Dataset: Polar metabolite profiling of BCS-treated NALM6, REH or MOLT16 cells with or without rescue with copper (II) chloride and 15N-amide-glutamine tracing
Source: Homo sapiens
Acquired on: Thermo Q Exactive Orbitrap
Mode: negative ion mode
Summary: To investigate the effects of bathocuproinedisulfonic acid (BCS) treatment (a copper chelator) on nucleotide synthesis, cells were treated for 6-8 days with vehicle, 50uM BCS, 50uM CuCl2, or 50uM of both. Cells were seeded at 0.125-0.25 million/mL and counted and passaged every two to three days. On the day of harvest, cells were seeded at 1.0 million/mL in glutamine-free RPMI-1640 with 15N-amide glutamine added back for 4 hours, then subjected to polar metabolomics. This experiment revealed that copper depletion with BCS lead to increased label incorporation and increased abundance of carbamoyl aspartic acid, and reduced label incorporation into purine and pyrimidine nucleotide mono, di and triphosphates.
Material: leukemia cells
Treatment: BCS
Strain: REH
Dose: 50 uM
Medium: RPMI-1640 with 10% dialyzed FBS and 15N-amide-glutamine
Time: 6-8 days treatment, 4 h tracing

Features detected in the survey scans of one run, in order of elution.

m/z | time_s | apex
140.966 | 216 | 1.7e5
139.983 | 216 | 1.6e5
414.954 | 216 | 1.6e5
167.990 | 217 | 1.8e6
115.005 | 217 | 9.2e5
127.005 | 217 | 8.1e5
214.973 | 217 | 6.2e5
136.053 | 217 | 6.1e5
245.972 | 217 | 5.8e5
82.041 | 217 | 5.8e5
229.978 | 217 | 5.7e5
290.958 | 217 | 4.9e5
111.058 | 217 | 4.4e5
145.016 | 217 | 4.1e5
113.037 | 217 | 3.8e5
414.921 | 217 | 3.5e5
364.991 | 217 | 3.4e5
184.980 | 217 | 2.7e5
97.041 | 217 | 2.3e5
322.989 | 217 | 1.7e5
154.072 | 219 | 3.0e5
82.030 | 219 | 2.2e5
263.955 | 219 | 1.9e5
116.966 | 219 | 1.9e5
198.978 | 220 | 9.9e5
366.990 | 220 | 4.3e5
115.042 | 220 | 2.9e5
165.994 | 222 | 4.0e5
139.025 | 222 | 2.6e5
520.965 | 223 | 1.5e6
340.954 | 223 | 9.6e5
618.956 | 223 | 8.6e5
291.950 | 223 | 3.4e5
155.968 | 223 | 2.5e6
823.915 | 223 | 7.4e5
139.965 | 223 | 5.4e5
144.960 | 223 | 3.9e5
282.008 | 223 | 2.9e5
306.968 | 225 | 6.4e5
275.988 | 225 | 4.8e5
198.987 | 225 | 3.7e5
310.978 | 225 | 2.7e5
106.997 | 226 | 1.1e6
141.021 | 226 | 5.1e5
150.991 | 226 | 4.6e5
183.001 | 227 | 2.3e6
231.955 | 227 | 6.6e5
113.962 | 227 | 4.8e5
291.957 | 229 | 1.8e6
395.175 | 229 | 1.5e6
367.007 | 229 | 1.3e6
460.905 | 229 | 1.2e6
258.004 | 229 | 1.1e6
257.952 | 229 | 9.8e5
262.989 | 229 | 9.7e5
153.990 | 229 | 9.6e5
257.868 | 229 | 9.4e5
520.965 | 229 | 7.8e5
125.999 | 229 | 5.8e5
257.956 | 229 | 5.7e5
87.885 | 229 | 4.8e5
245.972 | 229 | 4.7e5
293.953 | 229 | 4.5e5
293.176 | 229 | 4.2e5
335.948 | 229 | 3.4e5
394.762 | 230 | 7.7e5
257.960 | 230 | 1.5e6
165.998 | 230 | 1.3e6
257.938 | 230 | 5.5e5
109.042 | 232 | 1.0e6
141.986 | 232 | 7.0e5
198.987 | 232 | 6.8e5
394.924 | 233 | 8.0e5
261.226 | 233 | 3.8e5
258.096 | 233 | 1.6e6
147.022 | 233 | 1.2e6
258.013 | 233 | 7.2e5
170.959 | 235 | 2.6e6
153.990 | 235 | 1.6e6
185.962 | 235 | 1.1e6
247.978 | 235 | 6.6e5
275.013 | 235 | 4.2e5
259.872 | 235 | 3.2e5
302.967 | 236 | 5.7e5
258.191 | 236 | 2.5e5
394.754 | 236 | 1.9e6
222.983 | 236 | 1.7e6
277.990 | 236 | 1.4e6
128.966 | 236 | 1.3e6
192.032 | 236 | 1.2e6
618.956 | 236 | 8.2e5
183.079 | 236 | 5.8e5
197.978 | 238 | 1.9e6
129.032 | 238 | 1.8e6
259.971 | 238 | 1.6e6
257.952 | 238 | 1.4e6
175.983 | 238 | 1.2e6
306.841 | 238 | 6.8e5
231.956 | 238 | 6.1e5
243.991 | 238 | 5.7e5
395.008 | 239 | 1.6e6
94.996 | 239 | 2.5e6
257.877 | 239 | 1.7e6
255.063 | 239 | 1.2e6
394.764 | 239 | 1.2e6
127.973 | 239 | 7.5e5
286.972 | 239 | 5.8e5
260.003 | 239 | 5.7e5
230.947 | 240 | 1.3e6
351.012 | 240 | 1.0e6
108.005 | 240 | 7.9e5
109.985 | 240 | 6.5e5
310.978 | 240 | 5.7e5
259.966 | 242 | 7.1e5
245.972 | 242 | 2.0e6
140.992 | 242 | 1.2e6
302.967 | 242 | 9.2e5
492.933 | 243 | 1.1e6
114.970 | 243 | 1.6e6
229.017 | 243 | 1.5e6
233.978 | 243 | 1.3e6
259.095 | 243 | 8.2e5
168.014 | 243 | 7.7e5
260.094 | 243 | 7.5e5
261.959 | 245 | 1.5e6
152.973 | 245 | 1.3e6
259.964 | 245 | 1.2e6
257.943 | 245 | 1.1e6
257.952 | 246 | 1.4e6
173.008 | 246 | 1.7e6
215.988 | 248 | 1.4e6
384.944 | 248 | 9.4e5
307.003 | 249 | 2.2e6
258.025 | 249 | 2.1e6
258.999 | 249 | 2.0e6
92.014 | 249 | 1.3e6
185.962 | 249 | 9.9e5
257.935 | 249 | 9.9e5
255.234 | 249 | 9.6e5
625.950 | 252 | 1.8e6
255.241 | 252 | 4.2e5
227.012 | 252 | 9.9e5
302.967 | 252 | 9.4e5
138.945 | 252 | 9.1e5
307.004 | 253 | 2.3e6
394.924 | 253 | 1.8e6
138.982 | 254 | 2.0e6
277.990 | 254 | 1.7e6
141.987 | 254 | 1.1e6
227.001 | 254 | 4.2e5
200.985 | 255 | 1.6e6
293.968 | 255 | 1.3e6
108.005 | 255 | 1.2e6
416.948 | 255 | 1.1e6
492.933 | 255 | 1.1e6
243.991 | 255 | 9.6e5
380.986 | 256 | 2.4e6
364.991 | 256 | 2.2e6
212.019 | 256 | 2.1e6
139.031 | 256 | 1.5e6
176.019 | 256 | 1.2e6
230.996 | 256 | 8.1e5
261.958 | 258 | 1.4e6
302.016 | 258 | 1.2e6
259.967 | 258 | 1.0e6
259.096 | 258 | 8.9e5
263.972 | 259 | 8.7e5
138.970 | 259 | 2.6e6
233.977 | 259 | 1.8e6
258.087 | 259 | 1.4e6
303.008 | 259 | 1.2e6
306.846 | 259 | 9.4e5
258.024 | 262 | 1.8e6
395.008 | 262 | 1.7e6
364.992 | 262 | 1.5e6
175.983 | 264 | 2.1e6
244.007 | 264 | 8.5e5
173.008 | 267 | 2.1e6
274.001 | 267 | 2.0e6
395.015 | 267 | 1.0e6
310.978 | 267 | 7.3e5
255.241 | 268 | 4.9e5
257.939 | 268 | 2.2e6
258.028 | 268 | 1.8e6
258.016 | 268 | 1.4e6
263.972 | 268 | 1.4e6
243.991 | 268 | 1.0e6
394.762 | 269 | 2.4e6
259.966 | 269 | 1.3e6
147.017 | 269 | 1.8e6
259.964 | 269 | 1.0e6
395.178 | 271 | 2.2e6
394.924 | 271 | 1.7e6
247.978 | 271 | 1.4e6
257.952 | 271 | 2.4e6
197.007 | 271 | 2.0e6
258.020 | 271 | 1.3e6
259.095 | 271 | 9.4e5
82.996 | 272 | 2.4e6
303.007 | 272 | 7.1e5
261.226 | 273 | 9.2e5
228.009 | 274 | 2.3e6
198.015 | 274 | 1.5e6
307.129 | 274 | 1.2e6
76.748 | 274 | 9.5e5
310.978 | 275 | 8.9e5
286.972 | 275 | 1.5e6
244.008 | 275 | 1.2e6
416.948 | 275 | 9.4e5
395.168 | 277 | 2.3e6
229.975 | 277 | 2.1e6
218.991 | 277 | 2.0e6
151.995 | 278 | 1.4e6
229.895 | 280 | 9.5e5
155.978 | 281 | 2.6e6
140.052 | 281 | 2.0e6
227.000 | 281 | 9.4e5
258.191 | 282 | 6.3e5
258.012 | 282 | 2.4e6
255.241 | 284 | 4.2e5
178.989 | 284 | 2.0e6
218.991 | 284 | 2.0e6
259.963 | 284 | 1.9e6
243.991 | 284 | 1.7e6
201.998 | 284 | 1.5e6
625.950 | 285 | 2.5e6
153.990 | 285 | 2.2e6
641.946 | 285 | 2.0e6
263.972 | 285 | 1.9e6
257.936 | 285 | 1.9e6
261.991 | 285 | 1.9e6
257.944 | 285 | 1.6e6
227.012 | 285 | 1.5e6
217.983 | 285 | 1.4e6
185.966 | 285 | 1.4e6
259.096 | 285 | 1.2e6
394.916 | 287 | 1.4e6
302.015 | 287 | 9.8e5
189.980 | 287 | 2.4e6
822.911 | 287 | 2.0e6
202.996 | 287 | 1.4e6
82.996 | 288 | 2.5e6
140.992 | 288 | 2.3e6
155.978 | 288 | 2.0e6
108.005 | 288 | 1.6e6
176.985 | 290 | 2.5e6
138.944 | 291 | 1.5e6
140.994 | 293 | 1.3e6
139.031 | 294 | 2.0e6
259.966 | 294 | 1.9e6
307.129 | 294 | 1.3e6
147.016 | 296 | 1.7e6
229.976 | 297 | 2.2e6
246.986 | 298 | 2.6e6
153.989 | 298 | 2.3e6
189.980 | 298 | 2.3e6
244.008 | 298 | 1.4e6
175.487 | 300 | 2.4e6
261.991 | 300 | 1.9e6
395.016 | 301 | 1.8e6
257.877 | 301 | 2.6e6
263.973 | 301 | 1.9e6
364.992 | 302 | 1.8e6
395.023 | 302 | 1.3e6
215.988 | 303 | 2.4e6
198.015 | 303 | 2.4e6
625.950 | 303 | 2.3e6
241.975 | 303 | 2.2e6
156.003 | 303 | 2.2e6
94.981 | 303 | 1.9e6
236.969 | 303 | 1.0e6
259.961 | 305 | 5.6e5
309.994 | 306 | 1.2e6
257.952 | 307 | 2.3e6
257.936 | 307 | 1.8e6
394.909 | 307 | 1.5e6
306.843 | 308 | 1.4e6
155.978 | 309 | 1.7e6
258.028 | 310 | 2.5e6
201.998 | 311 | 2.0e6
146.009 | 311 | 1.7e6
259.967 | 311 | 1.4e6
82.996 | 313 | 2.4e6
205.983 | 313 | 2.0e6
277.984 | 314 | 1.0e6
261.991 | 317 | 2.0e6
189.980 | 319 | 2.1e6
286.972 | 319 | 2.1e6
244.008 | 319 | 1.1e6
257.936 | 320 | 2.3e6
257.948 | 320 | 1.9e6
138.970 | 320 | 1.9e6
258.191 | 321 | 6.3e5
207.984 | 322 | 2.3e6
274.001 | 322 | 2.0e6
108.005 | 322 | 1.8e6
259.096 | 322 | 1.4e6
306.846 | 322 | 1.1e6
233.978 | 323 | 2.3e6
394.878 | 323 | 1.3e6
126.970 | 325 | 1.7e6
394.924 | 326 | 2.4e6
259.964 | 327 | 2.2e6
82.996 | 327 | 2.1e6
229.976 | 327 | 2.0e6
243.991 | 327 | 1.7e6
428.933 | 329 | 2.5e6
380.986 | 329 | 1.8e6
263.972 | 329 | 1.8e6
255.240 | 331 | 5.4e5
78.906 | 332 | 1.7e6
247.978 | 332 | 1.5e6
258.191 | 333 | 7.1e5
88.106 | 333 | 2.0e6
258.016 | 333 | 1.8e6
230.996 | 333 | 1.5e6
138.970 | 335 | 1.5e6
307.128 | 336 | 1.4e6
286.972 | 336 | 1.7e6
310.978 | 336 | 1.7e6
586.994 | 337 | 1.8e6
307.001 | 337 | 1.6e6
189.980 | 338 | 2.6e6
178.993 | 338 | 2.2e6
138.944 | 338 | 1.7e6
259.872 | 338 | 1.3e6
259.965 | 338 | 1.2e6
302.015 | 339 | 9.6e5
262.984 | 339 | 2.5e6
309.994 | 339 | 1.8e6
197.007 | 340 | 2.2e6
233.978 | 340 | 2.2e6
139.031 | 340 | 2.0e6
246.970 | 340 | 1.1e6
228.009 | 342 | 2.1e6
218.991 | 342 | 1.5e6
243.991 | 342 | 1.2e6
215.988 | 343 | 2.2e6
175.983 | 343 | 1.8e6
227.012 | 343 | 1.2e6
263.972 | 343 | 1.1e6
236.969 | 343 | 9.3e5
259.967 | 343 | 8.8e5
395.179 | 344 | 2.6e6
173.008 | 345 | 2.5e6
153.990 | 345 | 2.3e6
257.944 | 345 | 1.3e6
245.972 | 345 | 1.2e6
276.017 | 345 | 8.5e5
199.992 | 346 | 1.9e6
261.975 | 347 | 2.2e6
261.227 | 347 | 4.9e5
198.016 | 348 | 2.1e6
260.094 | 348 | 6.7e5
257.876 | 349 | 2.6e6
137.106 | 349 | 2.3e6
80.965 | 349 | 2.0e6
139.025 | 349 | 1.7e6
123.017 | 349 | 1.6e6
173.027 | 349 | 1.0e6
258.020 | 349 | 9.9e5
255.234 | 349 | 5.4e5
812.921 | 351 | 2.6e6
306.968 | 351 | 2.3e6
416.948 | 351 | 2.1e6
274.001 | 351 | 1.8e6
168.047 | 351 | 1.4e6
257.948 | 351 | 8.9e5
227.012 | 351 | 7.0e5
380.986 | 352 | 1.9e6
257.869 | 352 | 2.4e6
394.752 | 352 | 2.1e6
395.016 | 352 | 1.5e6
257.952 | 352 | 1.4e6
78.906 | 352 | 9.8e5
230.010 | 352 | 9.3e5
139.031 | 352 | 8.7e5
76.748 | 352 | 7.1e5
428.933 | 352 | 6.9e5
307.004 | 354 | 2.1e6
277.990 | 354 | 1.7e6
395.995 | 354 | 1.3e6
379.979 | 354 | 8.1e5
594.980 | 355 | 2.3e6
587.997 | 355 | 8.5e5
310.978 | 355 | 5.5e5
258.021 | 355 | 8.3e5
306.972 | 356 | 1.5e6
153.990 | 356 | 1.3e6
255.234 | 356 | 9.0e5
189.980 | 356 | 7.8e5
299.035 | 356 | 7.5e5
230.996 | 358 | 7.3e5
197.482 | 358 | 1.5e6
261.989 | 358 | 6.1e5
259.964 | 358 | 5.2e5
641.945 | 359 | 1.5e6
106.997 | 359 | 1.9e6
245.972 | 359 | 1.8e6
307.004 | 359 | 1.6e6
